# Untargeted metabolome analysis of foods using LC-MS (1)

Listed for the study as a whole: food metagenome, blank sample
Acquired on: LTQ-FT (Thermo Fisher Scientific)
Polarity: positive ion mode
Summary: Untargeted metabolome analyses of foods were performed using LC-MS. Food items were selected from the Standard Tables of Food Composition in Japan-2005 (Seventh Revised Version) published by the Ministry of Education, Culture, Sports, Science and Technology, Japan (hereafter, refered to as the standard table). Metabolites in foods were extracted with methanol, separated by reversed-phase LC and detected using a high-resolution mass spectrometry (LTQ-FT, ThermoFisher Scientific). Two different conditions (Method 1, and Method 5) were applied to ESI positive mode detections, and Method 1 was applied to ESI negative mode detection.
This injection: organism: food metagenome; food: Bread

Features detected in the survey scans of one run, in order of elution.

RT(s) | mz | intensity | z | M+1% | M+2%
2587 | 675.751 | 3.0e4 | - | - | -
2587 | 563.832 | 2.4e4 | - | - | -
2592 | 601.325 | 9.1e4 | - | - | -
2592 | 967.423 | 8.4e4 | - | - | -
2596 | 178.086 | 6.2e4 | - | - | -
2596 | 962.231 | 5.7e4 | - | - | -
2596 | 1001.043 | 3.2e4 | - | - | -
2607 | 562.070 | 4.3e4 | - | - | -
2609 | 716.822 | 4.9e4 | - | - | -
2609 | 664.874 | 3.8e4 | - | - | -
2611 | 624.338 | 3.8e4 | - | - | -
2614 | 747.085 | 4.8e4 | - | - | -
2621 | 959.654 | 5.1e4 | - | - | -
2621 | 675.750 | 3.4e4 | - | - | -
2627 | 324.144 | 4.7e4 | - | - | -
2633 | 967.405 | 5.5e4 | - | - | -
2633 | 482.099 | 2.7e4 | - | - | -
2636 | 614.738 | 5.8e4 | - | - | -
2639 | 518.834 | 2.6e4 | - | - | -
2646 | 610.561 | 4.4e4 | - | - | -
2646 | 563.833 | 3.4e4 | - | - | -
2649 | 1270.589 | 6.2e4 | - | - | -
2649 | 789.239 | 5.2e4 | - | - | -
2649 | 673.217 | 3.4e4 | - | - | -
2651 | 613.690 | 3.1e4 | - | - | -
2653 | 822.256 | 6.2e4 | - | - | -
2656 | 1120.594 | 6.5e4 | - | - | -
2656 | 789.204 | 5.5e4 | - | - | -
2656 | 747.085 | 5.1e4 | - | - | -
2656 | 674.037 | 3.6e4 | - | - | -
2658 | 962.239 | 5.1e4 | - | - | -
2658 | 518.840 | 3.2e4 | - | - | -
2660 | 613.834 | 7.4e4 | - | - | -
2664 | 512.346 | 4.4e4 | - | - | -
2668 | 958.725 | 6.6e4 | - | - | -
2668 | 341.170 | 5.7e4 | - | - | -
2671 | 672.055 | 9.1e4 | 3 | 105 | -
2691 | 518.835 | 4.8e4 | - | - | -
2694 | 1033.829 | 9.5e4 | - | - | -
2696 | 915.991 | 8.4e4 | - | - | -
2700 | 516.970 | 6.9e4 | - | - | -
2710 | 615.786 | 4.8e4 | - | - | -
2715 | 560.320 | 9.5e4 | - | - | -
2715 | 610.570 | 9.3e4 | - | - | -
2720 | 675.753 | 6.3e4 | - | - | -
2722 | 563.831 | 8.4e4 | - | - | -
2728 | 395.289 | 6.8e4 | - | - | -
2746 | 481.132 | 9.8e4 | - | - | -
2755 | 518.834 | 1.1e5 | - | - | -
2775 | 1122.343 | 9.8e4 | - | - | -
2775 | 1125.864 | 9.7e4 | - | - | -
2775 | 563.836 | 9.4e4 | - | - | -
2781 | 482.098 | 8.6e4 | - | - | -
2785 | 675.741 | 9.7e4 | - | - | -
2787 | 519.209 | 9.8e4 | - | - | -
2789 | 839.147 | 9.8e4 | - | - | -
2791 | 845.465 | 9.2e4 | - | - | -
2812 | 614.738 | 1.1e5 | - | - | -
2812 | 1036.295 | 9.6e4 | - | - | -
2822 | 675.740 | 8.5e4 | - | - | -
2827 | 613.693 | 6.3e4 | - | - | -
2837 | 839.161 | 7.5e4 | - | - | -
2839 | 675.746 | 9.4e4 | - | - | -
2854 | 1124.104 | 1.1e5 | - | - | -
2864 | 847.051 | 7.5e4 | - | - | -
2866 | 1125.858 | 7.0e4 | - | - | -
2904 | 518.463 | 1.0e5 | - | - | -
2919 | 674.480 | 1.1e5 | - | - | -
2923 | 615.792 | 9.0e4 | - | - | -
2930 | 847.063 | 8.0e4 | - | - | -
2939 | 747.079 | 9.0e4 | - | - | -
2939 | 839.156 | 8.0e4 | - | - | -
2941 | 1120.591 | 1.0e5 | - | - | -
2944 | 516.970 | 8.8e4 | - | - | -
2947 | 391.284 | 3.2e4 | - | - | -
2951 | 1127.653 | 9.0e4 | - | - | -
2951 | 1036.446 | 3.4e4 | - | - | -
2953 | 395.290 | 5.1e4 | - | - | -
2955 | 1037.451 | 6.8e4 | - | - | -
2959 | 1036.708 | 8.0e4 | 2 | 120 | -
2962 | 324.206 | 3.2e4 | - | - | -
2967 | 519.210 | 6.1e4 | - | - | -
2995 | 747.089 | 6.5e4 | - | - | -
3001 | 561.195 | 7.4e4 | - | - | -
3006 | 563.834 | 5.4e4 | - | - | -
3006 | 610.569 | 4.9e4 | - | - | -
3011 | 394.615 | 6.6e4 | - | - | -
3011 | 613.696 | 3.0e4 | - | - | -
3015 | 519.209 | 6.8e4 | - | - | -
3017 | 562.069 | 6.1e4 | - | - | -
3019 | 1120.595 | 7.5e4 | - | - | -
3023 | 613.684 | 3.6e4 | - | - | -
3025 | 675.747 | 5.9e4 | - | - | -
3028 | 748.636 | 7.2e4 | - | - | -
3039 | 1124.097 | 9.8e4 | - | - | -
3039 | 519.211 | 8.4e4 | - | - | -
3045 | 394.632 | 1.0e5 | - | - | -
3045 | 562.514 | 3.5e4 | - | - | -
3047 | 1122.351 | 8.7e4 | - | - | -
3047 | 516.973 | 8.1e4 | - | - | -
3049 | 561.196 | 1.0e5 | - | - | -
3053 | 560.320 | 9.0e4 | - | - | -
3053 | 610.563 | 6.6e4 | - | - | -
3055 | 677.017 | 8.8e4 | - | - | -
3057 | 562.071 | 7.3e4 | - | - | -
3063 | 788.548 | 5.8e4 | - | - | -
3070 | 561.190 | 7.4e4 | - | - | -
3083 | 324.207 | 3.8e4 | - | - | -
3087 | 519.208 | 5.5e4 | - | - | -
3089 | 561.197 | 6.7e4 | - | - | -
3091 | 518.462 | 4.1e4 | - | - | -
3096 | 614.742 | 7.2e4 | - | - | -
3103 | 1125.879 | 4.8e4 | - | - | -
3108 | 517.715 | 6.0e4 | - | - | -
3108 | 801.453 | 5.8e4 | - | - | -
3108 | 561.193 | 5.2e4 | - | - | -
3110 | 788.541 | 2.9e4 | - | - | -
3114 | 613.682 | 3.0e4 | - | - | -
3116 | 1120.620 | 4.1e4 | - | - | -
3118 | 560.321 | 5.2e4 | - | - | -
3120 | 399.321 | 7.2e4 | - | - | -
3120 | 847.065 | 3.8e4 | - | - | -
3127 | 846.063 | 3.1e4 | - | - | -
3129 | 962.254 | 4.5e4 | - | - | -
3132 | 510.323 | 3.0e4 | - | - | -
3135 | 1120.600 | 3.9e4 | - | - | -
3141 | 1125.881 | 2.9e4 | - | - | -
3141 | 920.724 | 2.5e4 | - | - | -
3143 | 539.333 | 8.4e4 | 1 | 30 | -
3143 | 789.552 | 1.9e4 | - | - | -
3147 | 748.637 | 3.9e4 | - | - | -
3147 | 413.301 | 3.5e4 | - | - | -
3149 | 613.823 | 5.1e4 | - | - | -
3149 | 959.680 | 3.6e4 | - | - | -
3149 | 562.071 | 3.1e4 | - | - | -
3149 | 1127.628 | 2.7e4 | - | - | -
3156 | 518.835 | 2.0e4 | - | - | -
3158 | 562.949 | 4.0e4 | - | - | -
3160 | 986.548 | 5.0e4 | 3 | 94 | -
3168 | 612.644 | 3.4e4 | - | - | -
3168 | 464.241 | 3.3e4 | - | - | -
3173 | 820.459 | 2.7e4 | - | - | -
3173 | 1124.097 | 2.2e4 | - | - | -
3173 | 610.572 | 2.2e4 | - | - | -
3176 | 733.069 | 5.0e4 | 3 | 75 | -
3176 | 1099.604 | 3.8e4 | - | - | -
3176 | 266.233 | 1.6e4 | - | - | -
3180 | 481.131 | 1.8e4 | - | - | -
3183 | 615.788 | 1.7e4 | - | - | -
3187 | 1349.879 | 1.4e4 | - | - | -
3195 | 391.284 | 4.1e4 | - | - | -
3204 | 703.400 | 8.5e4 | 1 | 36 | -
3204 | 417.331 | 6.9e4 | - | - | -
3204 | 964.823 | 2.3e4 | - | - | -
3204 | 610.564 | 1.5e4 | - | - | -
3210 | 413.300 | 9.5e4 | - | - | -
3210 | 399.322 | 8.7e4 | - | - | -
3210 | 377.280 | 4.1e4 | - | - | -
3215 | 967.420 | 2.3e4 | - | - | -
3218 | 929.313 | 2.5e4 | - | - | -
3218 | 959.670 | 2.0e4 | - | - | -
3218 | 929.720 | 1.9e4 | - | - | -
3218 | 392.285 | 1.4e4 | - | - | -
3221 | 929.514 | 2.1e4 | - | - | -
3221 | 764.956 | 1.8e4 | - | - | -
3224 | 415.318 | 1.2e4 | - | - | -
3228 | 790.554 | 1.0e4 | - | - | -
3231 | 146.060 | 1.7e4 | - | - | -
3231 | 904.893 | 1.5e4 | - | - | -
3235 | 654.455 | 2.4e4 | - | - | -
3238 | 844.410 | 1.9e4 | - | - | -
3238 | 563.830 | 1.4e4 | - | - | -
3240 | 510.326 | 2.2e4 | - | - | -
3244 | 1034.576 | 2.7e4 | - | - | -
3244 | 249.206 | 1.7e4 | - | - | -
3249 | 690.050 | 2.3e4 | - | - | -
3249 | 991.956 | 2.0e4 | - | - | -
3249 | 379.285 | 1.9e4 | - | - | -
3249 | 704.570 | 1.1e4 | - | - | -
3254 | 401.337 | 1.0e5 | 1 | 21 | -
3254 | 395.290 | 2.6e4 | - | - | -
3254 | 838.558 | 1.4e4 | - | - | -
3258 | 374.290 | 3.4e4 | - | - | -
3258 | 584.358 | 2.4e4 | - | - | -
3262 | 397.306 | 8.3e4 | - | - | -
3262 | 962.235 | 2.4e4 | - | - | -
3262 | 518.835 | 1.3e4 | - | - | -
3266 | 381.311 | 1.0e5 | 1 | 27 | -
3266 | 766.092 | 4.6e4 | 3 | 150 | -
3266 | 524.371 | 1.5e4 | - | - | -
3271 | 614.739 | 2.2e4 | - | - | -
3271 | 561.376 | 2.0e4 | - | - | -
3276 | 843.093 | 2.3e4 | - | - | -
3276 | 144.081 | 2.0e4 | - | - | -
3276 | 562.070 | 2.0e4 | - | - | -
3276 | 563.831 | 1.2e4 | - | - | -
3276 | 613.690 | 1.1e4 | - | - | -
3276 | 762.528 | 9.2e3 | - | - | -
3281 | 1105.548 | 6.9e4 | 3 | 167 | -
3281 | 1027.183 | 6.2e4 | 3 | 174 | -
